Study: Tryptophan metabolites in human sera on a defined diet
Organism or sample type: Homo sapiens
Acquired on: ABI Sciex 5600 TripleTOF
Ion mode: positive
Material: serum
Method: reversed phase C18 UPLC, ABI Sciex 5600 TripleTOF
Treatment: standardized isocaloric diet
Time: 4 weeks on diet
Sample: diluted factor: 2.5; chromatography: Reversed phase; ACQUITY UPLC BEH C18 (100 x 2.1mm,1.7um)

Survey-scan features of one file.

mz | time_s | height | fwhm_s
413.320 | 508 | 9.0e1 | 14
79.005 | 508 | 8.1e1 | 25
145.969 | 511 | 1.9e2 | 11
138.993 | 511 | 1.7e2 | 11
237.177 | 511 | 8.0e1 | 16
55.011 | 513 | 3.5e2 | 16
251.155 | 513 | 3.4e2 | 21
226.112 | 513 | 2.2e2 | 14
111.090 | 513 | 1.6e2 | 21
116.985 | 513 | 1.2e2 | 37
79.060 | 513 | 1.1e2 | 21
113.045 | 513 | 8.9e1 | 18
119.097 | 513 | 7.8e1 | 21
125.072 | 515 | 7.5e2 | 9
235.197 | 515 | 2.3e2 | 18
167.092 | 515 | 1.6e2 | 11
172.012 | 515 | 1.2e2 | 28
251.193 | 515 | 1.2e2 | 14
102.100 | 515 | 1.1e2 | 25
126.067 | 515 | 1.1e2 | 64
172.153 | 515 | 7.4e1 | 18
98.068 | 515 | 7.0e1 | 14
327.218 | 518 | 1.1e3 | 14
130.078 | 518 | 9.4e2 | 7
352.356 | 518 | 8.6e2 | 16
332.251 | 518 | 6.4e2 | 11
206.034 | 518 | 5.9e2 | 7
109.074 | 518 | 1.3e2 | 14
383.343 | 518 | 1.1e2 | 18
273.203 | 520 | 1.1e3 | 12
215.083 | 520 | 9.8e2 | 9
153.107 | 520 | 9.2e2 | 9
268.322 | 520 | 8.6e2 | 18
193.144 | 520 | 6.5e2 | 14
135.094 | 520 | 5.8e2 | 18
107.095 | 520 | 5.7e2 | 21
488.146 | 520 | 5.4e2 | 12
143.121 | 520 | 5.0e2 | 18
266.162 | 520 | 4.6e2 | 18
143.070 | 520 | 2.9e2 | 9
83.092 | 520 | 2.8e2 | 18
305.194 | 520 | 1.8e2 | 37
299.112 | 520 | 1.8e2 | 16
133.112 | 520 | 1.7e2 | 16
264.212 | 520 | 1.6e2 | 18
234.118 | 520 | 1.6e2 | 44
144.114 | 520 | 1.4e2 | 39
199.192 | 520 | 1.0e2 | 57
212.189 | 522 | 6.7e2 | 9
391.340 | 522 | 2.8e2 | 23
195.159 | 522 | 2.3e2 | 14
493.364 | 522 | 2.2e2 | 21
249.140 | 522 | 2.0e2 | 37
400.043 | 522 | 1.0e2 | 18
225.139 | 524 | 1.6e2 | 53
85.001 | 524 | 1.0e2 | 46
313.200 | 527 | 9.3e2 | 14
127.124 | 527 | 5.4e2 | 9
121.113 | 527 | 5.1e2 | 16
195.122 | 527 | 3.4e2 | 16
155.122 | 527 | 3.4e2 | 9
171.099 | 527 | 1.1e2 | 16
68.998 | 527 | 8.1e1 | 34
286.234 | 527 | 7.9e1 | 18
282.205 | 527 | 7.8e1 | 18
305.108 | 529 | 1.0e3 | 18
295.189 | 529 | 7.8e2 | 16
253.172 | 529 | 7.2e2 | 11
304.115 | 529 | 5.5e2 | 18
237.135 | 529 | 3.7e2 | 7
244.067 | 529 | 3.4e2 | 11
344.143 | 529 | 3.4e2 | 18
225.175 | 529 | 3.2e2 | 9
254.175 | 529 | 2.6e2 | 7
143.070 | 529 | 2.0e2 | 7
144.118 | 529 | 1.3e2 | 23
311.186 | 529 | 1.1e2 | 18
265.173 | 529 | 1.0e2 | 21
229.066 | 531 | 4.2e2 | 14
293.171 | 531 | 2.4e2 | 21
342.140 | 531 | 1.9e2 | 16
140.001 | 531 | 7.7e1 | 32
169.140 | 536 | 1.9e2 | 16
179.126 | 536 | 1.6e2 | 18
273.202 | 541 | 1.1e3 | 12
110.070 | 541 | 1.1e2 | 23
98.992 | 541 | 9.3e1 | 62
132.017 | 541 | 7.8e1 | 21
162.014 | 541 | 7.5e1 | 25
160.981 | 541 | 7.1e1 | 21
165.144 | 543 | 9.5e2 | 14
240.185 | 543 | 7.5e2 | 16
419.316 | 543 | 6.0e2 | 16
147.132 | 543 | 6.0e2 | 16
157.139 | 543 | 4.0e2 | 11
121.112 | 543 | 3.6e2 | 11
85.071 | 543 | 3.3e2 | 9
235.159 | 543 | 2.8e2 | 16
81.076 | 543 | 2.8e2 | 9
245.252 | 543 | 2.5e2 | 9
178.141 | 543 | 2.3e2 | 23
95.093 | 543 | 2.3e2 | 14
221.180 | 543 | 2.3e2 | 30
187.078 | 543 | 2.2e2 | 18
197.139 | 543 | 2.2e2 | 23
175.996 | 543 | 2.2e2 | 44
123.129 | 543 | 2.2e2 | 16
141.002 | 543 | 2.1e2 | 80
138.993 | 543 | 1.8e2 | 18
155.089 | 543 | 1.7e2 | 41
161.028 | 543 | 1.6e2 | 53
355.225 | 543 | 1.5e2 | 16
158.134 | 543 | 1.4e2 | 25
137.145 | 543 | 1.4e2 | 16
209.963 | 543 | 1.3e2 | 30
258.914 | 543 | 1.3e2 | 18
197.937 | 543 | 1.3e2 | 14
116.983 | 543 | 1.2e2 | 39
86.067 | 543 | 1.0e2 | 39
118.950 | 543 | 1.0e2 | 16
186.242 | 543 | 9.8e1 | 44
223.932 | 543 | 9.3e1 | 21
255.261 | 543 | 9.0e1 | 11
177.076 | 543 | 8.2e1 | 25
83.056 | 543 | 7.5e1 | 9
143.949 | 543 | 7.4e1 | 18
144.011 | 543 | 6.8e1 | 21
151.091 | 545 | 1.1e2 | 18
99.089 | 545 | 7.4e1 | 25
279.153 | 547 | 2.3e2 | 9
239.190 | 547 | 8.0e1 | 23
277.174 | 550 | 4.4e2 | 9
237.177 | 550 | 4.1e2 | 11
195.122 | 550 | 2.1e2 | 25
247.158 | 550 | 1.6e2 | 14
127.973 | 550 | 1.1e2 | 16
203.126 | 550 | 1.0e2 | 18
100.941 | 550 | 9.2e1 | 48
172.113 | 550 | 8.2e1 | 16
206.107 | 550 | 7.6e1 | 23
283.225 | 552 | 4.9e2 | 9
119.097 | 554 | 7.4e2 | 11
241.172 | 554 | 5.2e2 | 11
463.348 | 554 | 3.0e2 | 18
193.106 | 554 | 2.2e2 | 18
154.983 | 554 | 1.7e2 | 7
120.096 | 554 | 1.4e2 | 30
137.074 | 554 | 1.3e2 | 23
458.392 | 554 | 1.2e2 | 11
251.193 | 554 | 1.2e2 | 23
275.200 | 554 | 1.1e2 | 14
271.185 | 554 | 1.1e2 | 14
145.065 | 554 | 9.4e1 | 14
177.110 | 554 | 9.1e1 | 18
186.005 | 554 | 9.0e1 | 21
133.942 | 557 | 1.1e2 | 62
151.938 | 557 | 7.7e1 | 21
281.170 | 559 | 3.7e2 | 28
190.954 | 559 | 3.6e2 | 78
379.307 | 559 | 3.1e2 | 12
220.136 | 559 | 2.9e2 | 18
128.982 | 559 | 2.7e2 | 12
243.185 | 559 | 2.3e2 | 21
191.958 | 559 | 1.8e2 | 16
101.972 | 559 | 1.8e2 | 30
185.007 | 559 | 1.8e2 | 16
172.152 | 559 | 1.6e2 | 23
161.114 | 559 | 1.4e2 | 21
163.127 | 559 | 1.3e2 | 46
109.075 | 559 | 1.3e2 | 34
355.152 | 559 | 1.2e2 | 14
107.960 | 559 | 1.2e2 | 37
151.127 | 559 | 1.1e2 | 67
172.011 | 559 | 1.1e2 | 30
309.207 | 559 | 9.2e1 | 18
115.951 | 559 | 8.0e1 | 23
135.939 | 559 | 7.7e1 | 16
177.146 | 561 | 4.2e2 | 16
325.202 | 561 | 3.0e2 | 14
353.364 | 561 | 1.6e2 | 25
165.078 | 561 | 1.5e2 | 18
185.176 | 561 | 1.5e2 | 11
241.135 | 561 | 1.4e2 | 18
181.104 | 561 | 1.3e2 | 23
392.338 | 561 | 1.3e2 | 67
135.130 | 561 | 1.2e2 | 53
225.283 | 561 | 1.1e2 | 18
383.345 | 561 | 1.0e2 | 16
97.073 | 561 | 8.4e1 | 30
369.322 | 564 | 6.0e2 | 9
138.001 | 564 | 9.2e1 | 41
84.952 | 564 | 9.1e1 | 21
183.122 | 566 | 5.9e2 | 9
126.976 | 566 | 5.1e2 | 32
55.011 | 566 | 3.4e2 | 18
339.310 | 566 | 2.3e2 | 14
70.997 | 566 | 1.4e2 | 21
333.110 | 566 | 1.2e2 | 9
101.949 | 566 | 1.1e2 | 57
59.052 | 566 | 9.4e1 | 34
